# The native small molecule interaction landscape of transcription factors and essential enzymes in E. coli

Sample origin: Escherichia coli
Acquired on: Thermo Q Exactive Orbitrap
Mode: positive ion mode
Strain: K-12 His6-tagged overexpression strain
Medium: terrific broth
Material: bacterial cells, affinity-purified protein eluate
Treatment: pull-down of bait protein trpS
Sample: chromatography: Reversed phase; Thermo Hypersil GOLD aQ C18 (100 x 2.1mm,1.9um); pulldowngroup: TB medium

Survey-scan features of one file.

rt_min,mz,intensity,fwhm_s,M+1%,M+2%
1.14,158.153,1.3e5,14,-,-
1.14,722.778,9.4e4,6,-,-
1.14,148.111,9.3e4,8,-,-
1.16,116.143,1.3e6,16,-,-
1.16,170.950,3.2e5,15,-,-
1.16,855.924,2.3e5,12,-,-
1.16,128.915,2.0e5,9,-,-
1.16,1392.626,1.2e5,8,-,-
1.16,334.865,1.1e5,7,-,-
1.18,169.949,4.6e5,14,-,-
1.18,384.011,1.4e5,22,-,-
1.18,265.361,1.3e5,30,-,-
1.18,238.245,1.1e5,9,-,-
1.20,290.852,2.3e5,20,-,-
1.20,577.955,8.1e4,22,-,-
1.20,599.936,8.0e4,18,-,-
1.22,186.109,3.4e6,27,9,-
1.22,493.972,8.7e4,12,-,-
1.24,224.881,2.9e5,19,-,-
1.30,184.888,2.9e5,44,-,-
1.30,235.140,1.4e5,29,-,-
1.32,183.185,3.7e5,25,13,-
1.32,199.216,2.3e5,26,-,-
1.32,330.845,1.4e5,19,-,-
1.32,122.096,1.1e5,10,-,-
1.34,162.906,9.9e4,36,-,-
1.36,184.919,8.0e4,14,-,-
1.48,282.044,2.1e5,16,-,-
1.48,575.111,8.1e4,19,-,-
1.50,297.212,3.5e5,16,13,-
1.50,118.088,2.8e5,15,-,-
1.50,235.143,1.2e5,21,-,-
1.50,322.037,7.8e4,28,-,-
1.52,260.063,1.9e5,24,-,-
1.52,265.132,1.4e5,24,-,-
1.52,363.183,1.4e5,17,-,-
1.54,257.219,9.5e5,20,21,-
1.54,118.155,2.2e5,10,-,-
1.54,137.115,9.0e4,14,-,-
1.61,235.335,1.1e5,27,-,-
1.75,265.360,1.2e5,15,-,-
1.86,265.130,1.2e5,18,-,-
1.90,118.087,1.5e5,8,-,-
2.05,156.990,1.1e5,50,-,-
2.07,144.927,6.3e5,38,-,-
2.07,250.890,1.8e5,24,-,-
2.07,290.883,1.3e5,15,-,-
2.09,265.364,1.4e5,53,-,-
2.09,155.920,8.6e4,55,-,-
2.14,184.919,1.2e5,27,-,-
2.29,116.962,9.7e4,68,-,-
2.31,126.127,1.1e5,95,-,-
2.33,164.127,2.5e5,191,-,-
2.33,115.964,9.4e4,74,-,-
2.35,216.050,9.7e4,53,-,-
2.42,118.089,1.6e5,49,-,-
2.42,157.988,1.4e5,137,-,-
2.44,235.140,9.7e4,56,-,-
2.44,265.359,9.4e4,29,-,-
2.46,304.096,1.4e5,62,-,-
2.48,362.194,1.5e5,71,-,-
2.50,218.082,2.9e5,81,-,-
2.52,323.163,1.3e5,63,-,-
2.56,217.047,1.2e5,46,-,-
2.59,265.130,1.4e5,6,-,-
2.61,709.150,1.4e5,215,-,-
2.65,321.167,3.1e5,59,-,-
2.65,177.055,2.6e5,56,-,-
2.67,302.100,3.1e5,78,21,-
2.71,261.073,7.9e4,54,-,-
2.74,203.242,9.0e4,13,-,-
2.76,492.403,1.7e5,105,-,-
2.78,199.073,9.7e4,60,-,-
2.89,265.134,1.5e5,83,-,-
2.97,265.248,1.6e8,419,14,-
3.01,118.157,1.9e5,15,-,-
3.04,156.078,1.2e5,68,-,-
3.04,293.172,1.1e5,54,-,-
3.10,118.156,1.7e5,6,-,-
3.14,235.332,8.5e4,17,-,-
3.16,118.156,1.9e5,24,-,-
3.21,141.102,1.3e5,40,-,-
3.36,203.247,4.0e5,109,15,-
3.38,235.335,8.8e4,15,-,-
3.42,160.133,1.0e5,15,-,-
3.44,265.132,1.5e5,31,-,-
3.50,203.242,1.1e5,13,-,-
3.50,372.285,8.6e4,14,-,-
3.53,150.127,2.4e5,93,13,-
3.53,156.990,1.1e5,59,-,-
3.59,118.088,2.1e5,41,-,-
3.59,235.142,1.2e5,41,-,-
3.68,265.362,1.6e5,19,-,-
3.68,493.407,7.8e4,13,-,-
3.70,118.156,2.2e5,17,-,-
3.72,235.333,1.1e5,19,-,-
3.74,553.129,8.4e4,38,-,-
3.76,170.177,2.1e5,22,-,-
3.87,199.216,4.7e5,52,-,-
3.95,118.088,2.0e5,17,-,-
4.00,265.133,1.5e5,18,-,-
4.10,128.953,1.0e6,68,-,-
4.12,469.147,1.4e5,99,-,-
4.17,118.156,2.2e5,19,-,-
4.29,203.243,8.8e4,31,-,-
4.34,403.176,3.1e5,105,-,-
4.36,265.361,1.4e5,50,-,-
4.38,265.136,9.8e4,5,-,-
4.40,118.089,1.6e5,5,-,-
4.46,265.130,1.1e5,13,-,-
4.53,118.158,1.4e5,10,-,-
4.55,164.143,8.7e4,12,-,-
4.61,118.156,2.9e5,26,-,-
4.61,178.158,2.2e5,19,-,-
4.61,235.332,1.5e5,58,-,-
4.66,363.183,3.2e5,87,-,-
4.70,369.313,1.5e5,11,-,-
4.76,297.211,8.0e5,82,-,-
4.76,164.143,2.0e5,15,-,-
4.76,235.335,1.4e5,6,-,-
4.83,118.089,2.3e5,10,-,-
4.83,118.158,1.5e5,6,-,-
4.91,298.215,1.0e5,37,-,-
4.93,118.088,2.7e5,32,-,-
4.93,480.298,1.0e5,72,-,-
4.95,265.132,1.4e5,20,-,-
5.00,118.089,3.0e5,10,-,-
5.06,164.127,2.3e5,145,-,-
5.08,265.135,1.2e5,11,-,-
5.12,118.157,2.4e5,14,-,-
5.12,265.365,1.3e5,27,-,-
5.12,235.335,1.2e5,27,-,-
5.15,118.087,2.1e5,5,-,-
5.21,235.143,1.6e5,24,-,-
5.21,265.131,1.5e5,22,-,-
5.21,317.219,1.1e5,29,-,-
5.23,300.264,1.6e5,10,-,-
5.23,381.190,8.5e4,25,-,-
5.25,183.149,1.1e5,10,-,-
5.29,118.088,2.9e5,23,-,-
5.38,268.256,2.1e5,367,-,-
5.42,397.137,1.1e5,36,-,-
5.44,118.157,3.1e5,14,-,-
5.44,377.178,9.2e4,34,-,-
5.46,369.150,8.8e4,45,-,-
5.48,364.148,1.3e5,45,-,-
5.53,383.329,1.6e5,6,-,-
5.55,118.158,2.2e5,14,-,-
5.59,279.263,1.8e5,10,-,-
5.59,536.234,1.1e5,48,-,-
5.61,116.143,5.8e6,10,8,-
5.63,293.243,9.9e4,52,-,-
5.68,242.284,9.5e4,11,-,-
5.72,124.109,2.5e5,37,-,-
5.72,1067.416,8.2e4,311,-,-
5.74,128.953,6.3e5,37,-,-
5.76,146.153,1.1e5,11,-,-
5.78,118.089,2.2e5,13,-,-
5.80,246.068,2.2e5,36,-,-
5.80,480.298,9.9e4,43,-,-
5.82,363.183,2.3e5,41,25,-
5.82,469.147,1.1e5,23,-,-
5.87,186.109,1.8e5,18,-,-
5.89,140.104,3.3e6,45,7,-
5.89,178.158,2.7e5,27,-,-
5.89,234.917,8.0e4,19,-,-
5.91,297.211,6.5e5,48,-,-
5.91,180.096,4.3e5,38,-,-
5.91,118.156,3.4e5,32,-,-
5.91,403.175,2.4e5,27,17,-
5.91,286.061,2.0e5,34,-,-
5.91,265.362,1.5e5,79,-,-
5.97,118.089,2.9e5,8,-,-
5.99,298.215,9.7e4,39,-,-
6.02,265.136,1.2e5,14,-,-
6.04,267.246,7.9e4,10,-,-
6.10,105.138,1.1e5,92,-,-
6.18,386.373,1.2e5,8,-,-
6.21,118.088,3.5e5,10,-,-
6.21,209.201,1.8e5,25,-,-
6.25,118.090,1.8e5,9,-,-
6.25,324.169,9.5e4,15,-,-
6.27,397.345,1.4e5,8,-,-
6.29,235.333,2.0e5,53,-,-
6.33,516.315,9.8e4,19,-,-
6.37,321.183,1.9e6,93,-,-
6.37,267.246,8.6e4,19,-,-
6.44,118.155,3.4e5,11,-,-
6.44,235.140,2.1e5,10,-,-
6.44,123.091,1.2e5,63,-,-
6.44,120.138,9.0e4,34,-,-
6.48,118.090,2.7e5,6,-,-
6.52,361.149,3.0e5,69,-,-
6.52,265.135,1.3e5,19,-,-
6.54,192.174,1.3e5,33,-,-
6.58,235.138,1.4e5,6,-,-
6.62,425.376,6.2e5,9,-,-
6.62,319.167,2.4e5,98,-,-
6.65,458.338,3.7e5,6,26,-
6.65,365.147,3.5e5,62,-,-
